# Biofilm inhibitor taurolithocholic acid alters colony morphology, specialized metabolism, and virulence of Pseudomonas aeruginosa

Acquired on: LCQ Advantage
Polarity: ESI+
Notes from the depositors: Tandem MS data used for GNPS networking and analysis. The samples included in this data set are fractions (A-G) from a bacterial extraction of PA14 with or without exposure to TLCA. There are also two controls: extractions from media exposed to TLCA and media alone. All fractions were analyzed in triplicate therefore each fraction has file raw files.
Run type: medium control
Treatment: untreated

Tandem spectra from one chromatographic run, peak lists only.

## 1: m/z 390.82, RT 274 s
strong (>30%): 148.87 278.62 166.65
medium (5-30%): 260.44
weak (<5%): 112.45 259.82 165.82 258.31

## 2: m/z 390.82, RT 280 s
strong (>30%): 148.87 278.67 166.64 260.34
weak (<5%): 259.46 112.33

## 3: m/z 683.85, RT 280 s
strong (>30%): 428.77 358.44
medium (5-30%): 354.82 684.00 428.15 460.49
weak (<5%): 488.78 284.64 298.53 357.52 372.43 444.48

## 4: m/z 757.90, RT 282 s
strong (>30%): 298.43 502.66
medium (5-30%): 428.70 358.25 282.58 280.91 414.54 266.85 758.00 312.49 518.70
weak (<5%): 740.63 296.62 354.81 324.97 238.30 520.16

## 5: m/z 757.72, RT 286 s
strong (>30%): 298.45 502.69 428.67
medium (5-30%): 358.49 414.76 357.76 312.52 354.96
weak (<5%): 740.29 642.81 266.75 446.07 324.70 280.99 372.49 282.12 342.08 758.11 528.89 368.55 444.96 282.72

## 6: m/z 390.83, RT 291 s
strong (>30%): 148.88 278.66 166.69
medium (5-30%): 260.44 259.56 166.01
weak (<5%): 277.82 112.48 390.56

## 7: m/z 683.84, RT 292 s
strong (>30%): 428.74
medium (5-30%): 358.51 354.79 683.83
weak (<5%): 372.50 357.69 446.38 460.34 284.59 444.43

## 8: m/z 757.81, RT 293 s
strong (>30%): 298.42 502.68 358.38 428.67
medium (5-30%): 414.67 297.77 282.54 354.53 280.92 312.47 740.50 266.73
weak (<5%): 444.68 357.49 758.12 564.83 268.71 327.93 742.59 533.89 264.68 372.94

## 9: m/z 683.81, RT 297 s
strong (>30%): 428.74
medium (5-30%): 358.43 354.77 683.96
weak (<5%): 460.24 444.63 428.08 238.43

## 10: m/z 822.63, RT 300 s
strong (>30%): 750.40 804.11 804.74 753.79 777.73 632.62 690.84 748.80 754.56 641.66 619.45 572.10 822.80 746.04 695.67 466.10
medium (5-30%): 498.27 467.61 776.39 503.37 469.93 514.93

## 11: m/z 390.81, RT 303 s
strong (>30%): 148.86 278.62 166.65
medium (5-30%): 260.42
weak (<5%): 112.45 259.07 148.20

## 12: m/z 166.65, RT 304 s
strong (>30%): 166.76 148.68 119.81
medium (5-30%): 120.81 152.46
weak (<5%): 138.91

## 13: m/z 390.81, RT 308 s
strong (>30%): 148.84 278.63 166.57
medium (5-30%): 260.36 112.53

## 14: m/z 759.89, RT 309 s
strong (>30%): 298.49 503.70 299.57 502.68
medium (5-30%): 429.77 428.78 504.69 358.57 359.49 741.68 430.71 280.86 282.29 300.46 297.49 760.04 414.72
weak (<5%): 534.35 266.84 267.71 284.61 249.41

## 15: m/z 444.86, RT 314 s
strong (>30%): 428.70 444.98 358.36
medium (5-30%): 354.63 274.06 432.20 422.17 372.61 398.78 413.09 328.59 270.84 269.82 414.95 341.01 284.67 343.63 248.79
weak (<5%): 220.83 266.49 427.18 253.05

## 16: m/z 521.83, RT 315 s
strong (>30%): 409.68 395.51
medium (5-30%): 521.84 350.65 297.56 394.78 409.06
weak (<5%): 351.35 475.54 489.57 221.78 430.97 279.56 358.25 333.64 299.47 283.51 331.61 295.52 436.91 284.85 396.64

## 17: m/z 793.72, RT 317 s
strong (>30%): 748.85 732.11 743.48 414.70 706.04 681.54 622.15 761.20
medium (5-30%): 723.82 588.26 769.15 632.77 657.88 757.92

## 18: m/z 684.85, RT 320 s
strong (>30%): 428.76 429.79
medium (5-30%): 358.53 354.71 359.55 284.60
weak (<5%): 684.86 666.61 445.47 355.78 444.72 460.81 357.77 372.69 294.77

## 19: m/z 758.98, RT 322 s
strong (>30%): 502.77 298.52 428.74
medium (5-30%): 299.50 429.79 503.73 358.42 740.53 280.83 354.77 414.72 297.70
weak (<5%): 282.79 281.93 359.46 724.47 312.44 758.89 264.85 284.78 266.65 444.58

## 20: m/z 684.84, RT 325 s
strong (>30%): 428.76 429.80
medium (5-30%): 358.54 354.74 359.53 355.78
weak (<5%): 298.47 684.85 299.46 284.73 683.05 224.61 460.15 444.57 387.41 446.07

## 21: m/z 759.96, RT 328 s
strong (>30%): 503.71 298.47 502.69 429.71 299.41 428.72 504.81
medium (5-30%): 430.87 300.48 741.51 359.63 280.87 282.65 358.53 357.64 354.85 268.00 360.45 760.01 414.88 266.76 281.99

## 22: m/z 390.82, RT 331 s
strong (>30%): 148.86 278.63 166.63
medium (5-30%): 260.37
weak (<5%): 112.48 162.89 259.51

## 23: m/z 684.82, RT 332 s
strong (>30%): 428.79 429.74
medium (5-30%): 358.45 354.76 359.49 684.85
weak (<5%): 444.67 355.85 666.70 654.01 357.49 682.59 224.60 372.34 284.59

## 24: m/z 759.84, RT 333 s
strong (>30%): 503.75 298.61 299.47 502.68 429.68 428.76
medium (5-30%): 741.53 358.29 297.92 504.76 359.19 300.54 430.78 355.84 282.10 266.81 281.01 341.05 360.00 414.70
weak (<5%): 312.54 759.93

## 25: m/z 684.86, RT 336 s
strong (>30%): 428.74 429.76
medium (5-30%): 354.78 358.55 444.48 683.00 355.79 666.58
weak (<5%): 460.27 359.56 684.71 461.19 298.33 427.97 447.20 445.80

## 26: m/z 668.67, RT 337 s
strong (>30%): 601.54 622.42 668.91 454.35
medium (5-30%): 649.26 450.94 600.75 660.62

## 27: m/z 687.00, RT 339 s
strong (>30%): 430.77 431.80 429.76
medium (5-30%): 428.77 686.81 359.62 358.57 360.49 354.76 668.59 356.85 361.51
weak (<5%): 652.87 447.76 684.90 355.75 299.32

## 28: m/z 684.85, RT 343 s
strong (>30%): 428.77 429.74
medium (5-30%): 354.80 358.41 359.44 684.82 298.57
weak (<5%): 666.30 460.41 370.85 285.49 355.74 238.39

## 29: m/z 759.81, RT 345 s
strong (>30%): 298.57 503.64 299.42 502.75 428.79
medium (5-30%): 429.69 741.57 759.87 504.67 281.88 354.87 297.82 358.51 312.13 300.70 297.17 266.85 280.76 360.64 357.86 750.59 758.22

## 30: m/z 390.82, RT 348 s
strong (>30%): 148.86 278.61 166.62
medium (5-30%): 260.41
weak (<5%): 112.53 259.66

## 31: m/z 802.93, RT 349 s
strong (>30%): 803.23 786.09 736.42 758.65 689.59
medium (5-30%): 570.74 604.10 684.00

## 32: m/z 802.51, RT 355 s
strong (>30%): 794.35 802.25 300.19
medium (5-30%): 741.91 776.36

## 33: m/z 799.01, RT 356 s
strong (>30%): 798.84
medium (5-30%): 782.23 777.00 722.82 536.74 769.59 562.80 473.98
weak (<5%): 738.64

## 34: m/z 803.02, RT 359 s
strong (>30%): 802.75 367.14
medium (5-30%): 641.70 460.69 766.83 757.45 632.61 507.70 348.98 784.12 693.73
weak (<5%): 418.72 544.10

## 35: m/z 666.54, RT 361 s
strong (>30%): 525.13 610.96 523.76 622.98 408.81 648.84 475.83
medium (5-30%): 350.88 569.88 453.70 541.29 311.72 601.27 642.24 519.90 621.05

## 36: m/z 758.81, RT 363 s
strong (>30%): 502.72 298.50 428.71
medium (5-30%): 503.66 358.44 280.79 266.89 740.69 297.83 299.51 282.39 429.76 357.69
weak (<5%): 359.53 758.99 355.89 354.64 756.84 739.85 283.88 238.64

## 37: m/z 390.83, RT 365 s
strong (>30%): 148.88 278.63 166.64 260.33
weak (<5%): 112.63 277.79 148.23 258.52

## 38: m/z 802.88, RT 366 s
strong (>30%): 803.21 793.24 784.52 712.78
medium (5-30%): 308.80 569.72 748.56 758.05 766.50 721.38 710.66 785.15 786.46

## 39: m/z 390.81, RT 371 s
strong (>30%): 148.87 278.65 166.69 260.34
weak (<5%): 112.63 148.25 277.81

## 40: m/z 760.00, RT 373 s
strong (>30%): 298.50 503.71 429.84 504.74 502.74 299.50 300.62
medium (5-30%): 428.71 741.51 297.86 359.36 281.89 430.71 759.72 281.01 358.42 354.86 360.43 268.92 282.65 313.64 266.64

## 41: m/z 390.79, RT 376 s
strong (>30%): 148.86 278.63 166.60
medium (5-30%): 260.35
weak (<5%): 112.64 259.14

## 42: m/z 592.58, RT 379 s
strong (>30%): 578.03 465.65 563.51 573.65 342.62 496.82
medium (5-30%): 480.92 561.57 248.90 343.90

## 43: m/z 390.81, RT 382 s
strong (>30%): 148.84 278.63 166.61
medium (5-30%): 260.33
weak (<5%): 112.57 259.24

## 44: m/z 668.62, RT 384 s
strong (>30%): 534.93 660.16 325.61 520.37 461.76
medium (5-30%): 297.99 484.66 412.87 355.06

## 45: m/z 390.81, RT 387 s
strong (>30%): 148.84 278.66 166.66
medium (5-30%): 260.09
weak (<5%): 260.70 112.41 277.88 165.91 148.24

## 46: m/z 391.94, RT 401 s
strong (>30%): 278.64 148.85 260.45 166.65
medium (5-30%): 259.72 277.84 112.47
weak (<5%): 279.66 259.02 149.86

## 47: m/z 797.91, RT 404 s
strong (>30%): 798.15 756.43 770.56 779.32 602.94
medium (5-30%): 665.17 765.98

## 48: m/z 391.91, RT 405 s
strong (>30%): 278.66 148.88 260.43 166.66
medium (5-30%): 259.75 279.76
weak (<5%): 277.99 258.81 112.30 149.94

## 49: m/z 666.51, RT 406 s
strong (>30%): 590.78 592.62 409.76 666.63 585.78 508.74
medium (5-30%): 549.63 647.88 643.00

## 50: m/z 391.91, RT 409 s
strong (>30%): 278.61 148.86 260.44 166.66
medium (5-30%): 259.60 112.50
weak (<5%): 258.67 279.64

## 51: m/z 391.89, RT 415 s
strong (>30%): 278.61 148.88 260.34
medium (5-30%): 166.65 112.61
weak (<5%): 279.70 277.15 258.65

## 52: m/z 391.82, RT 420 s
strong (>30%): 278.62 148.88 260.46 166.64
medium (5-30%): 259.78
weak (<5%): 258.94 111.94 112.74

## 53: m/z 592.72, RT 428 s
strong (>30%): 458.82 296.79 462.74 449.77 352.26 404.85
medium (5-30%): 559.97 575.22 515.96 465.67

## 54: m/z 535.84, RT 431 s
strong (>30%): 475.87 505.81
medium (5-30%): 423.64 409.41 502.73 518.65 298.54 347.68 462.92 474.97 504.98
weak (<5%): 518.00 535.78 503.91 392.06 511.31 450.10 477.81 405.69 333.69 377.61 392.78

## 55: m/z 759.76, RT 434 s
strong (>30%): 298.55 503.69 299.53 429.76 428.69 502.82
medium (5-30%): 504.78 358.51 281.85 297.53 266.79 280.74 300.49 740.99 359.37 360.29 283.43 430.79 354.65 414.67 741.82
weak (<5%): 374.57

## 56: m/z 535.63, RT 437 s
strong (>30%): 475.92 505.77
medium (5-30%): 462.81 518.76 502.58 409.48 474.86 423.66 298.54 505.06 265.59 477.22
weak (<5%): 365.18 479.61 466.56 529.35 517.92 347.69 422.62 393.58 235.60 390.87

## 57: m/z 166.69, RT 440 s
strong (>30%): 166.81 148.89 120.93 119.84
medium (5-30%): 152.48 144.88 148.12 104.69 96.81
weak (<5%): 146.03 138.90 106.97 124.91 83.86

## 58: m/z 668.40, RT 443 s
strong (>30%): 668.17
medium (5-30%): 649.11 659.24 650.29 480.24 415.56 440.19 545.95 268.71 646.17 468.73 262.55 651.23 371.99 567.70
weak (<5%): 534.08 551.22 553.89 254.94 332.09 506.15 611.32

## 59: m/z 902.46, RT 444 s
strong (>30%): 722.37 679.90 758.51 741.06 707.85 876.02 753.78 785.55 652.95 520.82 739.09
medium (5-30%): 634.81 463.98 575.06 713.01 761.31 390.88 340.46 517.89 782.44 804.78 538.21

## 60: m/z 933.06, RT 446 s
strong (>30%): 728.70 839.88 448.42 590.74 903.48 662.08 788.21
medium (5-30%): 804.89 676.38 887.40 705.83 753.22 842.90 809.96 708.05 771.02 589.74 337.58 902.66 402.60

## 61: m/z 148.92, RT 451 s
strong (>30%): 148.84
medium (5-30%): 121.90
weak (<5%): 72.76 107.03 146.63 130.67 104.69 112.53 120.50 134.64 134.03 122.88

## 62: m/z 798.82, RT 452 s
strong (>30%): 799.06 761.38 697.07 529.82
medium (5-30%): 693.11 471.91 527.22 568.69 671.80 577.55 779.92 600.12 415.04 410.94 637.07 726.20 680.86 537.34 754.78 552.24 456.91 374.72

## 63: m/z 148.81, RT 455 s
strong (>30%): 148.85
medium (5-30%): 130.73
weak (<5%): 73.16 100.53 120.75 112.73 106.70 129.88 134.57 116.54 104.71 132.60 103.73 102.91
